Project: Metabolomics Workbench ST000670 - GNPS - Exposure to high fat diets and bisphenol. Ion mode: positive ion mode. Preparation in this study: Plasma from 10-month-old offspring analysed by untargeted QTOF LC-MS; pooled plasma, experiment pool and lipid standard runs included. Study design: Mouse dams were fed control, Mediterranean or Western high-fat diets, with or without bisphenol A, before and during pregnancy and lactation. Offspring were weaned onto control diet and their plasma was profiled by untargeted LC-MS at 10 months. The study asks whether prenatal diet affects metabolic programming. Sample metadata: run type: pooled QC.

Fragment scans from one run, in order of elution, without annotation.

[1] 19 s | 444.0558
mz 177.0428 abund 100
mz 179.0404 abund 54
mz 283.0469 abund 34
mz 285.0453 abund 34
mz 336.0531 abund 36
mz 338.0481 abund 90
mz 338.2173 abund 7
mz 340.0448 abund 14

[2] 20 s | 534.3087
mz 89.0619 abund 2
mz 133.0872 abund 6
mz 147.0637 abund 4
mz 177.0443 abund 6
mz 177.1148 abund 4
mz 179.0411 abund 9
mz 181.0353 abund 6
mz 191.0885 abund 3
mz 219.1213 abund 1
mz 235.1159 abund 2
mz 287.0409 abund 3
mz 323.1616 abund 2
mz 336.0506 abund 4
mz 338.0478 abund 21
mz 340.0450 abund 17
mz 342.0435 abund 3
mz 429.2316 abund 12
mz 446.2577 abund 13
mz 473.2703 abund 5
mz 499.2855 abund 1
mz 517.2880 abund 36
mz 534.3112 abund 100

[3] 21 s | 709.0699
mz 177.0428 abund 15
mz 179.0399 abund 5
mz 283.0493 abund 17
mz 285.0466 abund 11
mz 336.0535 abund 100
mz 338.0503 abund 87
mz 389.0555 abund 13
mz 391.0526 abund 15
mz 442.0597 abund 30
mz 444.0563 abund 48
mz 495.0617 abund 13
mz 497.0594 abund 29
mz 603.0646 abund 4
mz 656.0673 abund 6
mz 709.0701 abund 15

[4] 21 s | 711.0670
mz 177.0430 abund 13
mz 179.0396 abund 8
mz 283.0496 abund 12
mz 285.0460 abund 12
mz 287.0438 abund 3
mz 336.0530 abund 59
mz 338.0500 abund 100
mz 340.0468 abund 33
mz 389.0568 abund 5
mz 391.0543 abund 12
mz 393.0493 abund 6
mz 442.0600 abund 9
mz 444.0560 abund 35
mz 446.0536 abund 25
mz 495.0635 abund 3
mz 497.0597 abund 16
mz 499.0553 abund 16
mz 605.0637 abund 3
mz 658.0665 abund 6
mz 711.0711 abund 17

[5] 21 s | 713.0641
mz 177.0425 abund 18
mz 179.0411 abund 8
mz 244.9526 abund 7
mz 268.9978 abund 6
mz 283.0518 abund 8
mz 285.0457 abund 8
mz 287.0441 abund 7
mz 336.0534 abund 51
mz 338.0497 abund 100
mz 340.0457 abund 53
mz 341.0087 abund 5
mz 342.0459 abund 6
mz 388.7137 abund 7
mz 390.7071 abund 5
mz 444.0580 abund 9
mz 446.0507 abund 15
mz 448.6658 abund 5
mz 499.0606 abund 6
mz 675.1982 abund 8
mz 677.2184 abund 9
mz 711.0743 abund 23
mz 713.0701 abund 8

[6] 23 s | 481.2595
mz 136.9403 abund 100
mz 202.9695 abund 5
mz 218.9433 abund 67
mz 234.9172 abund 18
mz 284.9712 abund 5
mz 300.9465 abund 66
mz 316.9206 abund 72
mz 382.9486 abund 12
mz 398.9225 abund 9
mz 409.1833 abund 18

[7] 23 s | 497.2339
mz 136.9405 abund 100
mz 202.9684 abund 2
mz 218.9432 abund 59
mz 234.9172 abund 43
mz 300.9465 abund 28
mz 316.9210 abund 90
mz 332.8943 abund 17
mz 398.9227 abund 25
mz 414.8995 abund 6
mz 480.9248 abund 5
mz 497.2363 abund 87

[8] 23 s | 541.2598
mz 112.8969 abund 1
mz 114.8928 abund 4
mz 136.9400 abund 14
mz 166.9488 abund 1
mz 218.9430 abund 10
mz 234.9175 abund 6
mz 278.8997 abund 6
mz 284.9738 abund 1
mz 294.8747 abund 5
mz 300.9478 abund 5
mz 316.9199 abund 8
mz 332.8925 abund 2
mz 360.9536 abund 1
mz 376.8692 abund 1
mz 376.9307 abund 1
mz 398.9240 abund 3
mz 442.9060 abund 2
mz 458.8775 abund 2
mz 496.8954 abund 8
mz 497.2355 abund 29
mz 539.5618 abund 1
mz 541.2612 abund 100

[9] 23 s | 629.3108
mz 136.9391 abund 21
mz 202.9684 abund 11
mz 218.9428 abund 13
mz 234.9161 abund 7
mz 276.9016 abund 7
mz 284.9720 abund 24
mz 292.8756 abund 15
mz 300.9452 abund 35
mz 316.9204 abund 7
mz 382.9463 abund 7
mz 440.9078 abund 7
mz 448.9767 abund 16
mz 456.8862 abund 5
mz 464.9518 abund 36
mz 522.9084 abund 5
mz 530.9857 abund 11
mz 538.8831 abund 6
mz 541.2565 abund 13
mz 546.9548 abund 18
mz 620.8896 abund 13
mz 621.2119 abund 16
mz 629.3083 abund 100

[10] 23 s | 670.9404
mz 114.8928 abund 9
mz 136.9401 abund 21
mz 218.9421 abund 14
mz 234.9170 abund 16
mz 292.8757 abund 40
mz 294.8730 abund 78
mz 300.9455 abund 11
mz 308.8505 abund 7
mz 310.8475 abund 18
mz 316.9202 abund 23
mz 318.9175 abund 9
mz 332.8913 abund 8
mz 392.8507 abund 11
mz 392.9048 abund 9
mz 472.8540 abund 14
mz 474.8540 abund 55
mz 490.8274 abund 32
mz 570.8283 abund 10
mz 572.8287 abund 100
mz 588.8060 abund 9
mz 628.9587 abund 8
mz 629.3120 abund 43

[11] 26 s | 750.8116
mz 136.9390 abund 13
mz 218.9427 abund 14
mz 234.9186 abund 17
mz 276.9010 abund 20
mz 292.8764 abund 100
mz 308.8498 abund 16
mz 316.9222 abund 37
mz 390.8530 abund 22
mz 456.8780 abund 19
mz 472.8546 abund 66
mz 488.8260 abund 19
mz 488.8438 abund 14
mz 554.8555 abund 31
mz 554.8734 abund 34
mz 570.8345 abund 100
mz 586.8011 abund 14
mz 594.8779 abund 20
mz 652.8394 abund 54
mz 668.8119 abund 38
mz 668.9490 abund 15
mz 669.3782 abund 12
mz 750.8214 abund 50

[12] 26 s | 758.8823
mz 136.9394 abund 19
mz 218.9427 abund 25
mz 234.9163 abund 15
mz 292.8757 abund 26
mz 300.9457 abund 35
mz 316.9198 abund 57
mz 332.8967 abund 11
mz 398.9224 abund 16
mz 414.8928 abund 10
mz 464.9510 abund 12
mz 472.8542 abund 14
mz 480.9250 abund 49
mz 488.8279 abund 8
mz 496.8976 abund 35
mz 554.8569 abund 11
mz 562.9249 abund 23
mz 570.8212 abund 10
mz 578.9042 abund 74
mz 594.8780 abund 21
mz 660.9048 abund 31
mz 750.8090 abund 15
mz 758.8819 abund 100

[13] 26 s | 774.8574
mz 136.9402 abund 27
mz 218.9422 abund 44
mz 234.9155 abund 19
mz 292.8777 abund 10
mz 300.9471 abund 54
mz 316.9204 abund 100
mz 332.8954 abund 24
mz 398.9226 abund 32
mz 414.8942 abund 27
mz 464.9518 abund 15
mz 480.9240 abund 58
mz 496.9003 abund 67
mz 512.8682 abund 16
mz 562.9274 abund 32
mz 562.9626 abund 10
mz 578.9025 abund 71
mz 594.8730 abund 65
mz 660.8972 abund 17
mz 660.9172 abund 19
mz 676.8859 abund 30
mz 758.8813 abund 78
mz 774.8589 abund 91

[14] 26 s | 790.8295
mz 136.9394 abund 18
mz 218.9445 abund 38
mz 234.9164 abund 45
mz 292.8757 abund 14
mz 300.9475 abund 27
mz 316.9200 abund 100
mz 332.8906 abund 34
mz 398.9254 abund 36
mz 414.8980 abund 46
mz 480.9272 abund 23
mz 496.9023 abund 91
mz 512.8696 abund 38
mz 578.9008 abund 49
mz 594.8757 abund 69
mz 610.8480 abund 45
mz 660.8994 abund 11
mz 676.8837 abund 18
mz 692.8521 abund 19
mz 730.7797 abund 12
mz 758.8743 abund 19
mz 774.8587 abund 54
mz 790.8311 abund 40

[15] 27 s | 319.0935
mz 94.9298 abund 4
mz 136.9399 abund 25
mz 138.9378 abund 27
mz 160.8999 abund 2
mz 176.8746 abund 2
mz 176.9326 abund 1
mz 218.9423 abund 18
mz 218.9644 abund 1
mz 220.8962 abund 1
mz 220.9412 abund 13
mz 221.0339 abund 2
mz 221.0630 abund 1
mz 234.9167 abund 8
mz 236.9170 abund 6
mz 274.9102 abund 5
mz 299.1382 abund 2
mz 316.9207 abund 8
mz 317.0513 abund 2
mz 317.0821 abund 2
mz 317.1140 abund 1
mz 317.1349 abund 6
mz 319.0938 abund 100

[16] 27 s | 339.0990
mz 98.9767 abund 3
mz 136.9400 abund 29
mz 176.8748 abund 9
mz 234.9174 abund 94
mz 243.0655 abund 5
mz 250.0730 abund 5
mz 251.0981 abund 13
mz 257.0929 abund 3
mz 278.9559 abund 22
mz 307.0740 abund 4
mz 318.9203 abund 5
mz 319.0902 abund 50
mz 322.1141 abund 5
mz 332.8889 abund 16
mz 333.0713 abund 4
mz 333.0983 abund 6
mz 333.1189 abund 9
mz 333.1398 abund 7
mz 333.1584 abund 10
mz 333.1765 abund 15
mz 333.1996 abund 20
mz 339.1032 abund 100

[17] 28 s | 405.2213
mz 93.0704 abund 3
mz 105.0701 abund 19
mz 106.0738 abund 12
mz 121.0647 abund 20
mz 122.0671 abund 10
mz 147.0657 abund 4
mz 264.0959 abund 3
mz 267.1233 abund 7
mz 268.1242 abund 9
mz 284.9802 abund 3
mz 300.9455 abund 4
mz 307.0104 abund 3
mz 323.1250 abund 3
mz 346.0218 abund 3
mz 370.1697 abund 3
mz 383.9745 abund 23
mz 384.0799 abund 5
mz 384.2189 abund 5
mz 384.3340 abund 7
mz 387.1776 abund 4
mz 388.1847 abund 100
mz 405.2231 abund 97

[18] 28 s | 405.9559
mz 105.0701 abund 15
mz 106.0723 abund 5
mz 115.1313 abund 4
mz 121.0642 abund 14
mz 122.0672 abund 7
mz 172.0345 abund 5
mz 267.1216 abund 12
mz 268.1263 abund 16
mz 269.1363 abund 5
mz 302.0257 abund 15
mz 302.0475 abund 4
mz 323.1232 abund 6
mz 345.0514 abund 4
mz 346.0202 abund 72
mz 360.9541 abund 6
mz 367.2743 abund 4
mz 370.1652 abund 5
mz 383.9793 abund 13
mz 388.1832 abund 100
mz 388.2101 abund 7
mz 389.1877 abund 47
mz 405.9572 abund 81

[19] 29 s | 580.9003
mz 136.9443 abund 5
mz 160.9031 abund 4
mz 176.8732 abund 4
mz 251.1096 abund 2
mz 283.0477 abund 2
mz 283.1061 abund 17
mz 295.1071 abund 7
mz 300.9461 abund 4
mz 316.9241 abund 7
mz 340.8825 abund 2
mz 425.1376 abund 100
mz 463.2160 abund 5
mz 480.9247 abund 5
mz 482.9233 abund 4
mz 508.2226 abund 3
mz 521.2220 abund 3
mz 579.3529 abund 23

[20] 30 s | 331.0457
mz 126.0240 abund 5
mz 139.9998 abund 4
mz 166.9493 abund 13
mz 191.0797 abund 5
mz 199.0816 abund 9
mz 225.0551 abund 11
mz 233.0408 abund 4
mz 243.0642 abund 20
mz 249.0532 abund 5
mz 261.0754 abund 5
mz 269.0477 abund 8
mz 271.0269 abund 5
mz 277.0829 abund 100
mz 277.1043 abund 7
mz 277.1716 abund 14
mz 277.2039 abund 4
mz 278.2197 abund 8
mz 287.0551 abund 34
mz 296.1549 abund 6
mz 296.2266 abund 14
mz 305.0689 abund 25
mz 331.0441 abund 81

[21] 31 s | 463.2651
mz 281.1382 abund 2
mz 283.0472 abund 4
mz 387.1811 abund 7
mz 415.2079 abund 14
mz 432.2378 abund 10
mz 445.2345 abund 55
mz 445.2993 abund 2
mz 463.2643 abund 100

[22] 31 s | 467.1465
mz 283.0498 abund 3
mz 338.0299 abund 4
mz 339.2654 abund 2
mz 393.0880 abund 4
mz 394.0885 abund 6
mz 406.9513 abund 2
mz 407.1274 abund 3
mz 414.2978 abund 19
mz 415.2074 abund 10
mz 432.2389 abund 8
mz 432.3109 abund 10
mz 445.2336 abund 34
mz 445.3051 abund 3
mz 445.3207 abund 2
mz 450.1508 abund 4
mz 450.3245 abund 12
mz 463.0227 abund 2
mz 463.1865 abund 4
mz 463.2658 abund 100
mz 467.1459 abund 48

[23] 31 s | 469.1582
mz 303.0929 abund 1
mz 305.1111 abund 2
mz 321.2605 abund 2
mz 339.2573 abund 1
mz 370.8513 abund 1
mz 409.1606 abund 11
mz 414.2985 abund 8
mz 432.3129 abund 3
mz 434.2986 abund 1
mz 445.2278 abund 3
mz 445.2466 abund 3
mz 450.3142 abund 3
mz 450.3265 abund 4
mz 451.1239 abund 5
mz 452.1632 abund 1
mz 452.3279 abund 3
mz 463.2675 abund 16
mz 467.1466 abund 19
mz 467.2022 abund 2
mz 467.2293 abund 2
mz 467.2888 abund 2
mz 469.1555 abund 100

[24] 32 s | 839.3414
mz 425.1354 abund 53
mz 453.1658 abund 100
mz 839.3362 abund 15

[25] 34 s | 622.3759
mz 219.1733 abund 37
mz 387.1784 abund 4
mz 426.1338 abund 2
mz 437.1909 abund 4
mz 439.1944 abund 4
mz 453.1620 abund 3
mz 521.3065 abund 100
mz 622.3732 abund 39

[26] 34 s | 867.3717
mz 451.7217 abund 5
mz 453.1657 abund 100
mz 454.0604 abund 17
mz 454.2434 abund 8
mz 454.2897 abund 2
mz 454.3795 abund 9
mz 454.4097 abund 10
mz 454.5547 abund 24
mz 454.7209 abund 18
mz 454.8799 abund 14
mz 455.0562 abund 9
mz 867.3671 abund 19

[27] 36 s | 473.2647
mz 59.0632 abund 33
mz 453.1662 abund 76
mz 473.2630 abund 100

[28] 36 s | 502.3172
mz 88.0769 abund 3
mz 88.1138 abund 52
mz 119.0855 abund 2
mz 415.2090 abund 3
mz 473.2624 abund 10
mz 502.3139 abund 100

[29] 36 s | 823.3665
mz 409.1603 abund 19
mz 415.2122 abund 3
mz 437.1927 abund 100
mz 453.1677 abund 6
mz 502.2788 abund 8
mz 502.3125 abund 47
mz 823.3640 abund 24

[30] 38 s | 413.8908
mz 119.0857 abund 23
mz 133.0623 abund 10
mz 173.0617 abund 4
mz 201.0546 abund 16
mz 201.0657 abund 6
mz 209.0768 abund 14
mz 286.1428 abund 100
mz 397.1996 abund 100
mz 397.3189 abund 20

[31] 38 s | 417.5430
mz 115.0544 abund 3
mz 117.0697 abund 2
mz 119.0858 abund 100
mz 120.0892 abund 65
mz 121.0927 abund 17
mz 133.0680 abund 2
mz 135.0807 abund 5
mz 136.0832 abund 4
mz 137.0859 abund 2
mz 399.2044 abund 2

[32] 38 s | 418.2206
mz 108.1035 abund 2
mz 117.0680 abund 5
mz 119.0854 abund 71
mz 120.0889 abund 100
mz 121.0918 abund 22
mz 122.1005 abund 8
mz 133.0645 abund 5
mz 134.0698 abund 3
mz 135.0796 abund 11
mz 135.0929 abund 2
mz 136.0831 abund 6
mz 137.0875 abund 4
mz 169.1167 abund 4
mz 282.1389 abund 3
mz 283.1436 abund 14
mz 297.1209 abund 3
mz 383.2528 abund 4
mz 397.1943 abund 3
mz 399.2166 abund 8
mz 401.1965 abund 2
mz 415.9218 abund 2
mz 418.2206 abund 96

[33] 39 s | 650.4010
mz 119.0845 abund 7
mz 203.1421 abund 2
mz 219.1744 abund 72
mz 236.1350 abund 7
mz 415.2143 abund 14
mz 417.2066 abund 4
mz 432.2324 abund 3
mz 433.2390 abund 2
mz 437.1990 abund 4
mz 454.1656 abund 9
mz 472.1660 abund 4
mz 513.1827 abund 5
mz 514.1797 abund 7
mz 514.1932 abund 2
mz 514.3146 abund 33
mz 516.3270 abund 100
mz 650.4015 abund 95

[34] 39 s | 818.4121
mz 119.0859 abund 12
mz 135.0800 abund 3
mz 281.1378 abund 6
mz 286.1426 abund 20
mz 387.1876 abund 20
mz 404.2105 abund 8
mz 415.2105 abund 100
mz 432.2360 abund 51
mz 453.1650 abund 3
mz 454.1728 abund 2
mz 818.4170 abund 24

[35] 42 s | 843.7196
mz 119.0863 abund 8
mz 281.1362 abund 4
mz 395.1852 abund 4
mz 413.1942 abund 16
mz 415.2093 abund 63
mz 416.2134 abund 3
mz 429.2058 abund 5
mz 429.2592 abund 4
mz 429.3022 abund 5
mz 430.2199 abund 14
mz 432.2370 abund 27
mz 437.1933 abund 6
mz 453.1655 abund 66
mz 454.1721 abund 10
mz 455.1688 abund 14
mz 456.1701 abund 20
mz 457.1712 abund 13
mz 557.1638 abund 3
mz 599.4346 abund 26
mz 616.1735 abund 30
mz 616.4612 abund 100
mz 676.2296 abund 3

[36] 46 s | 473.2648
mz 59.0631 abund 36
mz 453.1658 abund 35
mz 473.2628 abund 100

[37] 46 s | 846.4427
mz 119.0863 abund 9
mz 135.0808 abund 3
mz 281.1385 abund 7
mz 415.2104 abund 100
mz 432.2379 abund 30
mz 846.4392 abund 14

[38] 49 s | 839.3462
mz 425.1468 abund 41
mz 453.1668 abund 100
mz 839.3510 abund 23

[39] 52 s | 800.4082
mz 119.0850 abund 10
mz 135.0792 abund 3
mz 281.1375 abund 7
mz 313.1186 abund 11
mz 369.1803 abund 49
mz 386.2080 abund 25
mz 415.2106 abund 100
mz 432.2360 abund 30
mz 800.4114 abund 17

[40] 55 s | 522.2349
mz 260.9920 abund 4
mz 337.0230 abund 9
mz 393.0860 abund 34
mz 449.1491 abund 100
mz 505.2162 abund 2
mz 522.2377 abund 11

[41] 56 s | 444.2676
mz 59.0627 abund 14
mz 119.0854 abund 51
mz 133.0636 abund 6
mz 135.0799 abund 6
mz 175.0589 abund 11
mz 227.0462 abund 7
mz 235.1475 abund 6
mz 253.1581 abund 5
mz 263.1271 abund 9
mz 279.1222 abund 7
mz 283.1114 abund 5
mz 287.0670 abund 11
mz 343.1302 abund 65
mz 385.2213 abund 6
mz 391.3260 abund 5
mz 397.2015 abund 30
mz 399.1961 abund 78
mz 409.3406 abund 4
mz 423.1561 abund 6
mz 427.2077 abund 28
mz 442.2580 abund 100
mz 442.3425 abund 9

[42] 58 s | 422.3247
mz 85.0290 abund 2
mz 175.0151 abund 12
mz 227.0464 abund 2
mz 293.0343 abund 23
mz 349.0968 abund 100
mz 405.1594 abund 100
mz 422.3266 abund 74

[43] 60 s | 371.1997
mz 59.0626 abund 20
mz 85.0670 abund 3
mz 119.0875 abund 6
mz 133.0663 abund 8
mz 145.1002 abund 3
mz 147.1148 abund 3
mz 157.0997 abund 21
mz 159.1152 abund 5
mz 175.0145 abund 39
mz 185.1300 abund 28
mz 203.1437 abund 10
mz 221.1543 abund 7
mz 231.0772 abund 5
mz 259.0710 abund 5
mz 268.2632 abund 27
mz 298.1161 abund 5
mz 315.1358 abund 100
mz 336.2890 abund 3
mz 353.3040 abund 5
mz 354.2119 abund 4
mz 354.3713 abund 8
mz 371.1972 abund 84

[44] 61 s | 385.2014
mz 119.0850 abund 2
mz 130.0500 abund 3
mz 133.0643 abund 100
mz 135.0806 abund 3
mz 147.0774 abund 2
mz 175.0162 abund 3
mz 235.1342 abund 3
mz 251.1270 abund 30
mz 268.2559 abund 3
mz 283.1571 abund 8
mz 301.1647 abund 4
mz 315.1346 abund 9
mz 325.1742 abund 3
mz 332.2637 abund 3
mz 343.2062 abund 2
mz 350.3110 abund 3
mz 367.3031 abund 2
mz 368.2673 abund 4
mz 371.1482 abund 4
mz 371.1978 abund 15
mz 371.2340 abund 2
mz 385.1985 abund 8

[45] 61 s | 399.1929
mz 83.0491 abund 5
mz 119.0852 abund 75
mz 133.0647 abund 11
mz 133.1020 abund 5
mz 135.0798 abund 7
mz 199.0726 abund 5
mz 227.0470 abund 11
mz 235.1460 abund 12
mz 251.1257 abund 7
mz 265.1334 abund 6
mz 279.1221 abund 4
mz 283.1122 abund 5
mz 287.0666 abund 22
mz 292.9854 abund 10
mz 299.1593 abund 7
mz 338.9682 abund 17
mz 339.2203 abund 5
mz 343.1295 abund 100
mz 356.9786 abund 15
mz 381.3128 abund 13
mz 385.2945 abund 6
mz 399.1930 abund 88

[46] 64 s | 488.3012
mz 119.0855 abund 3
mz 184.0730 abund 28
mz 285.2412 abund 2
mz 415.2076 abund 4
mz 425.2320 abund 2
mz 435.3747 abund 2
mz 450.2964 abund 12
mz 468.3076 abund 100
mz 471.3318 abund 4
mz 488.3009 abund 8

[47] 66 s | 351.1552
mz 59.0626 abund 5
mz 101.0607 abund 4
mz 133.0652 abund 12
mz 149.0226 abund 32
mz 166.1299 abund 4
mz 173.1349 abund 4
mz 183.1136 abund 4
mz 193.0614 abund 36
mz 193.0946 abund 4
mz 197.1246 abund 4
mz 203.0760 abund 4
mz 231.0780 abund 7
mz 233.0988 abund 5
mz 250.9790 abund 7
mz 259.0735 abund 6
mz 277.0852 abund 26
mz 279.1518 abund 9
mz 279.1623 abund 9
mz 319.2238 abund 50
mz 337.1045 abund 8
mz 337.1789 abund 20
mz 337.2160 abund 100

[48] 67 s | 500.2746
mz 124.9998 abund 2
mz 184.0719 abund 39
mz 311.2560 abund 2
mz 359.2580 abund 3
mz 476.3112 abund 10
mz 483.3583 abund 4
mz 494.3227 abund 100
mz 500.2777 abund 14

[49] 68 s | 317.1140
mz 57.0723 abund 4
mz 67.0554 abund 5
mz 81.0741 abund 4
mz 148.1197 abund 9
mz 168.1464 abund 3
mz 214.9619 abund 8
mz 217.2181 abund 4
mz 246.2295 abund 9
mz 254.2544 abund 6
mz 263.2392 abund 6
mz 264.2397 abund 9
mz 264.2540 abund 4
mz 274.2743 abund 100
mz 274.9787 abund 4
mz 282.2490 abund 12
mz 282.2676 abund 4
mz 292.9857 abund 12
mz 299.1330 abund 10
mz 299.1943 abund 6
mz 299.2547 abund 13
mz 300.2619 abund 28
mz 317.1148 abund 60

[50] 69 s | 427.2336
mz 59.0623 abund 10
mz 119.0870 abund 3
mz 133.0667 abund 7
mz 135.0802 abund 7
mz 136.0822 abund 6
mz 149.0956 abund 3
mz 156.0920 abund 3
mz 157.1023 abund 4
mz 173.0980 abund 3
mz 207.0989 abund 11
mz 208.1050 abund 9
mz 263.1277 abund 11
mz 264.1288 abund 15
mz 339.2522 abund 8
mz 381.2093 abund 3
mz 381.2359 abund 3
mz 397.2013 abund 20
mz 398.2026 abund 83
mz 398.2343 abund 4
mz 398.2870 abund 6
mz 398.3262 abund 100
mz 427.2361 abund 29

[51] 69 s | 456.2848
mz 59.0624 abund 23
mz 60.0599 abund 1
mz 60.0819 abund 2
mz 88.0764 abund 1
mz 88.1142 abund 5
mz 98.0968 abund 2
mz 156.1377 abund 34
mz 217.1193 abund 2
mz 217.1952 abund 2
mz 235.2043 abund 2
mz 245.1929 abund 1
mz 263.1274 abund 9
mz 264.1302 abund 3
mz 397.2008 abund 16
mz 398.2036 abund 35
mz 398.3275 abund 33
mz 421.3275 abund 2
mz 427.1481 abund 2
mz 427.2398 abund 9
mz 427.2861 abund 7
mz 427.3238 abund 2
mz 456.2845 abund 100

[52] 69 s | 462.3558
mz 119.0869 abund 6
mz 120.0917 abund 5
mz 135.0788 abund 8
mz 187.1122 abund 3
mz 205.1591 abund 5
mz 221.1537 abund 4
mz 223.1705 abund 5
mz 231.0992 abund 4
mz 281.1399 abund 5
mz 397.1952 abund 4
mz 409.3036 abund 3
mz 415.2115 abund 78
mz 416.2097 abund 3
mz 417.2188 abund 8
mz 419.1837 abund 27
mz 420.2057 abund 6
mz 421.1852 abund 3
mz 421.3360 abund 4
mz 427.3134 abund 4
mz 445.3298 abund 9
mz 456.2730 abund 9
mz 460.2703 abund 100

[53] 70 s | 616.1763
mz 124.9991 abund 2
mz 184.0728 abund 47
mz 498.1485 abund 2
mz 526.3250 abund 5
mz 528.4081 abund 2
mz 544.3377 abund 83
mz 557.1622 abund 12
mz 616.1746 abund 100

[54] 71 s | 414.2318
mz 107.0870 abund 3
mz 119.0855 abund 14
mz 129.0555 abund 2
mz 133.0646 abund 12
mz 135.0800 abund 15
mz 149.0952 abund 2
mz 157.1003 abund 2
mz 171.1173 abund 3
mz 199.1091 abund 4
mz 201.1279 abund 2
mz 207.1011 abund 13
mz 263.1280 abund 24
mz 397.1992 abund 100
mz 399.2056 abund 5
mz 399.2496 abund 3
mz 399.3275 abund 6
mz 414.2346 abund 2

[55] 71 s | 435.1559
mz 199.1145 abund 1
mz 263.1245 abund 4
mz 397.1993 abund 15
mz 401.3019 abund 1
mz 419.1797 abund 32
mz 419.3330 abund 3
mz 435.1539 abund 100

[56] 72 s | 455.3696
mz 58.9015 abund 2
mz 59.0628 abund 76
mz 119.0839 abund 6
mz 133.0651 abund 2
mz 135.0802 abund 4
mz 145.1003 abund 2
mz 199.1130 abund 4
mz 207.1020 abund 4
mz 263.1284 abund 26
mz 395.3488 abund 3
mz 397.1993 abund 100
mz 401.3382 abund 3
mz 419.1870 abund 4
mz 419.3448 abund 3
mz 425.3190 abund 3
mz 435.1537 abund 16
mz 437.3565 abund 3
mz 442.2576 abund 32
mz 442.3203 abund 3
mz 442.3555 abund 16
mz 455.3746 abund 5

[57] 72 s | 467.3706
mz 133.0600 abund 10
mz 263.1303 abund 17
mz 279.2204 abund 7
mz 301.2140 abund 7
mz 319.2321 abund 8
mz 355.2484 abund 8
mz 395.3388 abund 9
mz 397.2016 abund 87
mz 401.3401 abund 6
mz 403.3586 abund 6
mz 404.2590 abund 15
mz 413.3320 abund 15
mz 431.3467 abund 16
mz 435.1554 abund 27
mz 442.2559 abund 34
mz 442.3564 abund 10
mz 449.3593 abund 23
mz 455.1767 abund 37
mz 455.2538 abund 100
mz 455.3064 abund 18
mz 455.3372 abund 32
mz 467.3702 abund 42

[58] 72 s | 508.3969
mz 184.0722 abund 52
mz 251.1980 abund 2
mz 353.2428 abund 4
mz 375.3264 abund 2
mz 377.2638 abund 6
mz 397.2009 abund 4
mz 401.3393 abund 3
mz 411.3262 abund 4
mz 429.3325 abund 6
mz 437.3423 abund 6
mz 447.3442 abund 9
mz 455.2480 abund 3
mz 455.3481 abund 4
mz 464.3112 abund 5
mz 465.3615 abund 7
mz 467.3577 abund 5
mz 473.3663 abund 19
mz 482.2058 abund 12
mz 482.3216 abund 100
mz 482.4071 abund 7
mz 491.3750 abund 11
mz 508.4023 abund 7

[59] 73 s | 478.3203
mz 337.2720 abund 12
mz 424.3405 abund 62
mz 434.2572 abund 3
mz 478.3199 abund 100

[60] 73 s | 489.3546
mz 133.0645 abund 2
mz 249.1095 abund 3
mz 250.1146 abund 2
mz 337.2747 abund 9
mz 390.1951 abund 2
mz 416.2099 abund 2
mz 424.3389 abund 16
mz 434.2584 abund 5
mz 472.3369 abund 2
mz 478.3196 abund 100
mz 489.3556 abund 17

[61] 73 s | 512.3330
mz 177.1171 abund 3
mz 184.0736 abund 10
mz 274.2756 abund 4
mz 327.2030 abund 13
mz 337.2744 abund 9
mz 416.2118 abund 10
mz 424.3413 abund 13
mz 426.2332 abund 3
mz 434.2520 abund 12
mz 441.3700 abund 11
mz 471.3575 abund 4
mz 472.2900 abund 7
mz 477.3890 abund 14
mz 477.4148 abund 5
mz 478.3208 abund 100
mz 489.2974 abund 14
mz 489.3268 abund 8
mz 489.3546 abund 34
mz 489.3940 abund 5
mz 494.3234 abund 4
mz 495.3928 abund 15
mz 512.3309 abund 61

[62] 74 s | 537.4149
mz 163.1178 abund 2
mz 277.2250 abund 4
mz 360.2883 abund 2
mz 457.2321 abund 22
mz 473.2033 abund 15
mz 476.2493 abund 2
mz 484.3801 abund 5
mz 489.3596 abund 3
mz 501.3917 abund 6
mz 502.3910 abund 8
mz 514.3930 abund 2
mz 516.3013 abund 39
mz 516.3289 abund 3
mz 516.3667 abund 4
mz 519.4002 abund 4
mz 520.2273 abund 6
mz 520.4067 abund 5
mz 532.2780 abund 100
mz 532.3660 abund 4
mz 532.3950 abund 23
mz 537.4103 abund 20

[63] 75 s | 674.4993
mz 133.0862 abund 3
mz 503.3052 abund 9
mz 507.2442 abund 2
mz 523.2196 abund 22
mz 566.3187 abund 4
mz 582.2915 abund 100
mz 614.1766 abund 17
mz 614.2736 abund 4
mz 616.1763 abund 10
mz 657.3171 abund 2
mz 674.5012 abund 58
